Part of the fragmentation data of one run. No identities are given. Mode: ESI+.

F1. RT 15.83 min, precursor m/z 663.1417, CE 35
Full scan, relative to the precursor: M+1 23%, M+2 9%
    501.1207   21
    484.7068   23
    455.1328   1000
    436.9871   60
    411.1479   23
    349.2565   29
    319.0799   21

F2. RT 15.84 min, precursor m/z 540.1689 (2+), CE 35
    522.0541   227
    520.9683   275
    505.9994   231
    494.3770   674
    467.1100   109
    405.9408   1000
    404.2200   780
    380.4403   210
    377.9980   90
    368.1989   740
    364.2942   626
    360.1938   481
    337.2461   585
    314.3812   128
    283.9342   363
    233.8234   457
    226.8411   635

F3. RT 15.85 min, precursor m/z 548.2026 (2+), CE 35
    529.9046   221
    511.3935   285
    502.2028   185
    485.9493   835
    459.0566   95
    457.7480   671
    449.8439   256
    443.9990   1000
    436.6178   226
    433.2183   369
    419.2709   136
    414.0277   136
    362.8454   505
    298.2446   247
    297.2601   548
    296.6552   215
    282.2199   700

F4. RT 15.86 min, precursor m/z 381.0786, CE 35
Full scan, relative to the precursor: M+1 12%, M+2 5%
    365.1981   47
    363.0643   1000
    350.6881   84
    345.1113   214
    336.9332   102
    336.0362   37
    335.2227   84
    332.1769   39
    323.9749   40
    318.8080   185
    306.1509   20
    291.3546   49
    290.2318   46
    278.1816   31
    276.7052   36
    272.6991   37
    265.3334   90
    256.1873   37
    251.0274   99
    247.1669   45
    245.0278   79
    243.1704   22
    232.8914   23
    219.0110   714
    200.9677   646
    183.8972   32
    179.0766   20

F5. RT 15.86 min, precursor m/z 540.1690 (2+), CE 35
    1042.6481   469
    720.4493   80
    707.0279   262
    663.1090   401
    523.1561   174
    522.4758   167
    497.1542   171
    494.2617   286
    486.9816   141
    479.9846   134
    478.2919   250
    464.9599   123
    450.2194   409
    442.9943   392
    442.1307   74
    435.4922   150
    422.3928   80
    411.1725   223
    406.4574   1000
    377.9922   317
    370.0536   260
    331.2241   80
    288.2477   182
    264.8706   119

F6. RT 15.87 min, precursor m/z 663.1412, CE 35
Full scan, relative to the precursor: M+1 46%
    644.3150   23
    479.1111   29
    455.1276   1000
    437.1288   35
    321.1429   44

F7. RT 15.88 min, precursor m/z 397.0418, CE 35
    379.0166   819
    361.0821   91
    353.0475   25
    351.1000   563
    337.0132   24
    335.0485   629
    333.0689   59
    315.0290   27
    309.0367   97
    306.8923   1000
    290.8479   31
    289.0482   98
    280.8917   468
    278.8856   29
    276.9973   35
    273.0102   89
    262.9574   655
    261.0536   513
    249.0290   475
    247.0392   20
    245.0886   26
    235.0556   21
    216.9391   42

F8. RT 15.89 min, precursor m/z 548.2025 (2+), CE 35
    531.5549   269
    530.2787   598
    457.0818   426
    450.1469   421
    448.0186   161
    435.0975   247
    433.5237   92
    417.3151   56
    415.0076   219
    398.9900   552
    385.2150   257
    377.2668   452
    339.4988   1000
    297.7051   263
    296.2715   96
    281.1528   291

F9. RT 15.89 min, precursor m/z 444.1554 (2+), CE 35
    471.1426   67
    425.0258   24
    340.8719   37
    340.0122   1000
    316.9182   30
    236.0737   42

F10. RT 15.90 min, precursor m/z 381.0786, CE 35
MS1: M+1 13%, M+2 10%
    364.3897   39
    363.1290   1000
    344.8446   213
    336.9853   125
    334.8866   94
    319.1575   65
    290.9528   84
    277.8624   20
    277.1349   29
    275.0221   57
    250.9253   52
    233.1649   23
    219.1051   605
    215.1288   28
    208.9432   42
    201.0143   490
    178.8868   28
    162.0728   33

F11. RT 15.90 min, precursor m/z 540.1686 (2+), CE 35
    804.1689   383
    522.9458   732
    522.2476   510
    520.4010   219
    514.8762   937
    495.8579   174
    493.9351   487
    443.3004   405
    442.1715   430
    411.0146   598
    406.2608   397
    405.2582   219
    404.1129   234
    344.7953   1000
    332.1380   471

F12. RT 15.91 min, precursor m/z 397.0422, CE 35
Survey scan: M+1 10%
    378.9601   872
    360.9167   92
    352.9794   27
    350.9836   546
    337.0406   40
    335.0273   628
    333.0110   47
    314.9298   24
    309.0148   80
    306.8737   1000
    291.1036   34
    289.0518   71
    280.8674   471
    278.9825   31
    276.9624   42
    272.9819   106
    263.0041   599
    260.9310   508
    248.9887   510
    247.0325   33
    244.9157   21
    234.7344   28
    227.0082   21
    216.8801   26

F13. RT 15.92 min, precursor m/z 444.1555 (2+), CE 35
    471.1025   64
    425.1643   26
    340.7748   31
    340.0175   1000
    317.0483   26
    236.0852   48

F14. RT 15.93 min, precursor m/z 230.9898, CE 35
    213.7720   100
    213.0244   1000
    212.1215   62
    206.9693   157
    206.0924   41
    202.8790   184
    200.1936   40
    196.2081   39
    190.0587   47
    186.0635   34
    185.0522   593
    184.0241   160
    171.1936   102
    169.1464   189
    167.2159   33
    159.0080   330
    147.1561   77
    145.1118   102
    143.0317   100
    142.1576   41
    140.0537   67
    137.1790   74
    132.9527   30
    130.1535   33
    127.0949   115
    126.1367   30
    124.1004   53
    85.0311   33

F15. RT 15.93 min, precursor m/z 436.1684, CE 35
    332.0591   1000
    232.1155   60
    228.1400   114

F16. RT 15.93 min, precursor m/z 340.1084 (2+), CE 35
    472.1949   104
    471.1217   792
    426.1297   42
    424.9743   357
    379.0881   31
    364.9750   45
    317.6741   61
    316.9969   466
    295.9605   77
    294.0258   45
    236.0973   1000
    213.0954   116
    208.8405   130
    191.9711   27
    162.8770   277
    145.0541   133
    126.9486   27

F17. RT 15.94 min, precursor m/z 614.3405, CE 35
    586.7916   173
    568.1511   59
    541.5811   268
    516.8727   146
    515.8697   132
    506.0398   141
    485.0950   71
    481.9778   433
    480.5092   95
    478.9797   491
    452.3060   61
    450.9493   121
    437.9108   1000
    423.0606   119
    422.1685   213
    409.7587   98
    406.1849   250
    405.0521   237
    404.1626   379
    388.3087   89
    387.1466   57
    372.1271   354
    362.1331   269
    355.1725   143
    347.8110   93
    318.2568   104
    271.1783   206

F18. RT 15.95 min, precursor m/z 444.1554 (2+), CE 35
    471.0911   66
    340.6900   46
    339.9911   1000
    316.9721   35
    236.0482   34

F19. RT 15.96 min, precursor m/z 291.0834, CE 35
    281.7949   53
    276.1994   69
    274.2088   51
    273.1119   1000
    262.8286   95
    249.3055   58
    247.1562   81
    246.1480   70
    245.2636   295
    229.0154   227
    225.0793   99
    218.9777   86
    216.1370   168
    215.0929   45
    213.2115   82
    209.0480   54
    202.0442   53
    200.7788   287
    184.9910   94
    171.2088   45
    170.2050   52
    156.9443   52
    154.9780   195
    143.0428   51
    141.9623   48
    134.8758   85
    127.9067   42
    119.0042   59

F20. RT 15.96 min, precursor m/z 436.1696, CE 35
    332.0368   1000
    232.1127   69
    228.1597   118

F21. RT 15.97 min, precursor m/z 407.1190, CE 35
    389.0631   43
    383.0298   32
    377.0621   36
    339.9702   42
    326.0773   115
    317.0131   31
    304.9359   24
    303.7754   56
    303.0001   1000
    294.1637   22
    280.2109   22
    245.0917   33
    214.9868   28
    199.1020   40
    162.8314   24
    145.0145   45

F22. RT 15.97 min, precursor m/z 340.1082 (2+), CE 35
    472.1049   173
    471.0644   936
    453.0521   25
    426.1717   63
    425.0062   409
    364.9432   51
    331.1508   23
    322.0923   22
    317.1499   607
    295.9409   108
    294.0766   43
    236.6382   154
    236.0158   1000
    213.1373   198
    208.7642   167
    192.0517   34
    162.8578   335
    144.9556   164
    126.9821   30

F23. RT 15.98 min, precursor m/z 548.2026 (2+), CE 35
    531.1973   376
    530.4039   535
    504.1174   129
    503.1884   174
    502.4686   149
    498.7308   570
    482.1540   127
    479.4609   136
    469.8455   149
    450.7247   60
    443.5176   110
    415.0736   102
    413.4503   174
    401.0420   228
    394.0839   72
    387.0104   115
    367.0692   62
    356.9823   477
    340.1539   1000
    338.2601   160
    326.9675   130
    314.2172   38
    301.1452   221
    296.5093   159
    279.1632   254
    246.0583   53
    236.1085   258

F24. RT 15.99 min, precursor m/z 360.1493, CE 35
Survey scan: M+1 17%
    343.0114   578
    342.3479   240
    341.3990   62
    324.8604   1000
    324.2123   136
    315.9713   21
    306.9771   95
    306.3404   25
    289.1013   141
    258.9077   43
    257.9748   24
    198.0569   52
    179.9400   45
    163.0833   30
    144.9239   48
    126.9505   26

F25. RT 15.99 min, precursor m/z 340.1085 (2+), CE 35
    471.0989   895
    424.9931   364
    379.1009   28
    364.9158   56
    322.0186   21
    316.9348   409
    295.9604   94
    294.0662   34
    235.9673   1000
    212.9655   195
    208.9166   136
    191.9581   25
    162.9226   288
    145.0308   132
    127.0495   50

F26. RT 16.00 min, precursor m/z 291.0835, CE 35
    281.9208   81
    273.0958   1000
    271.9971   143
    261.0596   39
    255.0864   35
    247.0427   77
    244.9435   456
    230.9853   170
    229.1683   133
    227.2413   80
    218.9828   103
    217.0489   43
    202.9532   43
    201.1747   121
    193.0371   37
    191.1290   37
    189.0213   93
    187.0531   43
    182.9713   43
    175.2269   47
    171.0916   104
    164.8838   52
    163.0926   62
    159.0897   48
    156.8508   38
    154.9868   45
    143.0391   105
    125.1266   44

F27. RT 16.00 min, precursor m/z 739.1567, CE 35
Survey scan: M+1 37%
    721.2329   677
    720.3337   265
    695.8622   299
    648.9232   142
    640.8362   267
    530.9290   233
    516.9148   327
    459.2375   625
    397.1768   1000
    216.8669   137

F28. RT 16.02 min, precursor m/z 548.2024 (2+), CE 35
    754.0229   152
    539.3014   186
    530.2112   173
    467.0251   202
    462.1689   150
    450.8249   135
    449.9874   79
    443.9778   1000
    415.0591   197
    413.1084   92
    401.3356   58
    384.3519   82
    368.1421   186
    362.9736   67
    340.9581   288
    340.1305   422
    338.5890   156
    327.1129   201
    298.5404   250
    296.5589   123
    294.4632   167
    281.3857   48
    208.8081   96
    189.1676   75

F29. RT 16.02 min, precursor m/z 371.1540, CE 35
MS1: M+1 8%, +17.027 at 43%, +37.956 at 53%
    362.2796   67
    359.1004   114
    355.1413   52
    353.1233   385
    351.1740   48
    341.2352   58
    336.3530   36
    334.9957   108
    327.1751   147
    325.0619   1000
    324.3693   141
    311.0763   38
    309.0388   195
    289.8108   268
    287.9301   50
    283.0868   60
    281.0427   528
    267.1686   64
    266.1660   43
    254.8969   45
    240.8747   39
    238.8271   54
    236.9674   670
    162.9974   62
    145.0401   54
    133.0404   35
    126.8932   45
    115.0386   32

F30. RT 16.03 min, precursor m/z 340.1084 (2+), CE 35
    471.1017   844
    424.9948   385
    379.0433   23
    365.0098   54
    316.9455   499
    295.9547   92
    294.1152   56
    235.9852   1000
    212.9773   162
    208.8922   125
    192.0940   42
    162.8532   271
    144.8981   131
    127.0377   26

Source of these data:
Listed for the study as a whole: Petroselinum crispum, blank sample
MS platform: LTQ-FT (Thermo Fisher Scientific)
This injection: cultivar: Paramount; treatment: cultivation shelf grown; organism: Petroselinum crispum; tissue: shoot
Dataset: LC-MS analysis of parsley
